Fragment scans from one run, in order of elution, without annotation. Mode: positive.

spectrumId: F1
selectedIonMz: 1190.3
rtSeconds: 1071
moz: [672.8,699.7,792.6,795.6,857.5,859.3,937.3,949.3,1028.3,1029.3,1030.5,1031.3,1032.2,1109.3,1110.3,1111.2,1149.3,1172.3]
i: [96,191,146,109,138,106,161,232,147,344,1000,205,171,415,837,684,176,207]

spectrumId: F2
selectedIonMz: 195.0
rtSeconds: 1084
moz: [88.7,126.7,132.8,138.0,139.1,154.1,178.0,181.0,195.1]
i: [62,39,150,1000,88,86,72,43,56]

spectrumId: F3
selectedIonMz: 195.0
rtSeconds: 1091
moz: [88.7,128.1,132.7,134.9,137.9,150.8,176.8,195.2]
i: [37,42,98,142,1000,66,150,104]

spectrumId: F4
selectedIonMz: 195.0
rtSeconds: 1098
moz: [88.6,129.5,132.4,135.0,137.9,139.0,150.8,178.4,194.9]
i: [26,39,124,45,1000,28,63,41,93]

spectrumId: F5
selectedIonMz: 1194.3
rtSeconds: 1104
moz: [702.6,716.6,756.4,843.4,860.6,941.2,955.5,1032.5,1033.3,1034.3,1035.2,1113.4,1114.3,1115.3,1151.5,1152.5,1154.0,1176.1]
i: [124,101,91,115,121,229,90,293,319,528,323,1000,313,258,97,161,130,225]

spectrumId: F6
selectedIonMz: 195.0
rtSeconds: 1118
moz: [86.9,106.8,107.7,109.6,132.7,137.3,137.9,139.0,148.1,150.9,177.7,194.9]
i: [93,49,122,73,245,197,1000,33,211,389,51,197]

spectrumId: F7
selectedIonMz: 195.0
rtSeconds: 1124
moz: [106.5,129.3,132.7,137.9,139.0,150.6,152.1,163.7,194.9]
i: [75,59,139,1000,102,23,74,95,162]

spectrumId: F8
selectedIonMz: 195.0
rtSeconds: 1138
moz: [129.0,132.8,137.9,139.0,149.0,150.9,194.8]
i: [35,158,1000,72,41,143,146]

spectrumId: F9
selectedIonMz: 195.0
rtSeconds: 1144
moz: [127.5,129.8,132.8,134.8,137.9,156.0,176.6,194.8]
i: [107,193,239,36,1000,25,88,48]

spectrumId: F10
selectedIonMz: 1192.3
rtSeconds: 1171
moz: [674.0,674.7,859.3,861.4,940.7,951.6,1030.4,1031.3,1032.5,1033.4,1034.4,1111.3,1112.3,1113.3,1128.5,1150.5,1151.5,1152.2]
i: [187,153,475,385,249,558,1000,462,446,410,316,974,743,943,238,205,378,249]

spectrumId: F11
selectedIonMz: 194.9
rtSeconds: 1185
moz: [88.8,130.9,132.6,137.9,138.9,150.9,161.7,176.8,195.1]
i: [170,60,218,1000,59,107,34,358,146]

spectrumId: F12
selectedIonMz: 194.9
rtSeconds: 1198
moz: [132.7,135.8,137.8,138.5,147.5,150.7,176.8,195.0]
i: [392,145,1000,214,55,146,250,484]

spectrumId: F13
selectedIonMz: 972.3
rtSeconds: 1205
moz: [352.9,364.8,409.1,411.0,431.0,452.2,457.8,470.8,499.1,515.1,572.4,634.9,700.7,911.1,937.6,940.0,954.9,970.5]
i: [81,41,76,118,60,86,53,72,43,64,85,30,84,141,53,134,1000,29]

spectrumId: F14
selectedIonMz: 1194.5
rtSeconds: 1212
moz: [417.9,527.9,690.5,781.6,861.5,924.5,951.2,953.7,1032.4,1033.3,1034.4,1035.4,1095.1,1096.3,1113.4,1114.2,1153.2,1176.1]
i: [52,68,108,142,145,74,64,168,234,459,332,145,71,54,1000,269,127,117]

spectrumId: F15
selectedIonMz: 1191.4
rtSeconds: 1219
moz: [439.8,510.6,529.8,674.5,690.5,781.6,860.6,873.7,950.5,1030.5,1031.5,1032.5,1033.3,1092.6,1093.4,1110.3,1111.2,1112.1]
i: [100,103,288,99,60,199,171,189,192,403,632,72,640,247,248,1000,188,979]

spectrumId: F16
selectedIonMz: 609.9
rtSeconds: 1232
moz: [238.7,240.9,268.9,282.3,284.6,292.2,298.6,307.5,308.6,321.5,337.6,354.8,367.6,372.9,414.6,441.2,488.6,610.2]
i: [52,79,185,42,221,56,169,70,57,77,59,1000,30,95,33,43,41,47]

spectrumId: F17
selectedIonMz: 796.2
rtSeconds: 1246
moz: [232.7,277.1,296.7,427.0,455.0,465.3,524.5,558.8,631.3,642.4,660.2,666.9,691.0,735.1,751.1,764.3,779.0,796.5]
i: [72,75,76,106,126,104,47,89,49,131,91,98,71,103,50,73,1000,77]

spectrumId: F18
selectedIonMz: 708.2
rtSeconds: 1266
moz: [219.2,276.8,278.5,279.1,308.9,312.3,321.0,322.5,353.2,397.0,455.4,470.9,535.0,556.1,579.1,603.0,647.0,691.0]
i: [51,336,125,87,108,171,62,87,59,87,95,50,98,53,101,141,116,1000]

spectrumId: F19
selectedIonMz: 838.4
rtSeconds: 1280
moz: [273.4,299.9,300.9,325.9,326.9,371.6,430.8,459.2,502.0,583.3,616.5,695.1,701.1,741.0,807.3,812.3,828.9,829.8]
i: [209,219,172,203,232,190,310,198,367,128,138,158,290,364,345,156,1000,511]

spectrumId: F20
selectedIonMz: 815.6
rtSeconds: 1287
moz: [256.9,295.5,327.0,339.3,352.8,371.7,414.3,440.9,485.3,490.7,528.6,556.2,610.5,670.0,678.7,747.5,767.3,807.2]
i: [432,807,435,295,570,547,599,286,556,336,329,248,449,572,313,463,480,1000]

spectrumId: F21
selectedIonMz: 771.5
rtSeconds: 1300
moz: [218.6,256.2,257.0,294.5,307.0,352.6,370.7,430.7,477.0,520.5,539.2,596.1,644.1,678.6,679.6,718.6,762.5,763.2]
i: [210,238,265,346,269,866,418,713,354,456,416,183,187,1000,205,230,771,533]

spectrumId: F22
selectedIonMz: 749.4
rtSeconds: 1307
moz: [220.7,300.7,313.3,350.5,388.8,448.4,547.2,556.1,557.2,635.2,656.5,659.5,678.9,680.2,696.1,722.4,741.4,749.7]
i: [670,207,404,403,236,198,300,268,232,221,265,209,240,382,441,227,452,1000]

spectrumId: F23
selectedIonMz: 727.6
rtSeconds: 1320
moz: [220.9,242.7,253.8,257.0,272.3,273.4,291.5,300.7,317.6,502.2,572.7,590.9,600.4,625.7,634.6,710.0,719.2,727.5]
i: [170,409,173,135,113,124,217,378,125,182,114,136,248,122,1000,144,518,119]

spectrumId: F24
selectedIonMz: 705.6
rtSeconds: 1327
moz: [220.8,238.8,291.3,300.7,326.3,332.8,335.5,439.0,511.5,520.7,539.3,546.9,575.2,590.7,601.4,612.7,696.1,696.9]
i: [1000,104,164,412,293,186,203,130,183,214,299,355,135,159,202,249,182,132]

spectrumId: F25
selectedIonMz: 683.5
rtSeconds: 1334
moz: [220.9,242.9,273.2,282.4,300.8,308.7,310.7,313.7,428.6,458.8,556.5,565.9,590.7,591.6,626.0,634.2,667.8,674.9]
i: [776,125,145,211,442,276,220,340,106,151,145,122,405,179,223,102,116,1000]

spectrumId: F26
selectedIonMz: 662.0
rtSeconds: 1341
moz: [221.0,242.6,251.5,256.7,300.9,308.7,373.8,396.6,427.1,452.0,495.3,520.5,547.1,560.4,569.0,590.8,609.4,652.9]
i: [323,86,61,63,204,106,64,69,101,80,83,79,102,197,95,65,115,1000]

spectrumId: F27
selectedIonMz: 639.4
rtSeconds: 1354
moz: [195.0,221.4,264.8,273.2,281.8,291.4,301.7,314.1,319.0,358.0,396.8,476.9,538.0,546.7,586.6,617.0,630.6,639.3]
i: [82,282,190,1000,133,122,246,73,97,106,88,86,138,85,321,71,693,209]

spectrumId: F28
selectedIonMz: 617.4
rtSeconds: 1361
moz: [207.2,242.9,313.4,317.4,327.1,335.0,396.7,415.1,451.3,480.4,524.5,573.1,586.5,608.2]
i: [206,443,203,269,111,235,360,90,1000,101,219,531,161,351]

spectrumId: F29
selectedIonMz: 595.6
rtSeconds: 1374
moz: [251.7,257.0,282.8,291.4,301.1,308.7,313.2,326.1,335.3,353.0,396.6,410.7,472.3,484.9,502.2,564.7,578.1,586.7]
i: [157,139,334,305,151,194,197,68,326,410,143,185,81,83,84,547,89,1000]

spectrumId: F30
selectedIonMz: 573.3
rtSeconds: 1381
moz: [198.9,207.5,221.0,229.4,264.9,273.5,295.4,300.7,301.4,344.7,352.8,357.7,428.2,472.3,476.7,480.5,520.8,564.9]
i: [227,64,105,124,74,56,67,51,52,56,49,81,147,287,87,313,54,1000]

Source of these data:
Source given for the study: six distinct collections of cyanobacteria
Acquired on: LCQ Classic
Preparation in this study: Cyanobacterial extracts fractionated into nine fractions by polarity; LC-MS/MS on an LCQ Classic.
Fraction: A
Title: Molecular networking as a dereplication strategy-Figure 3
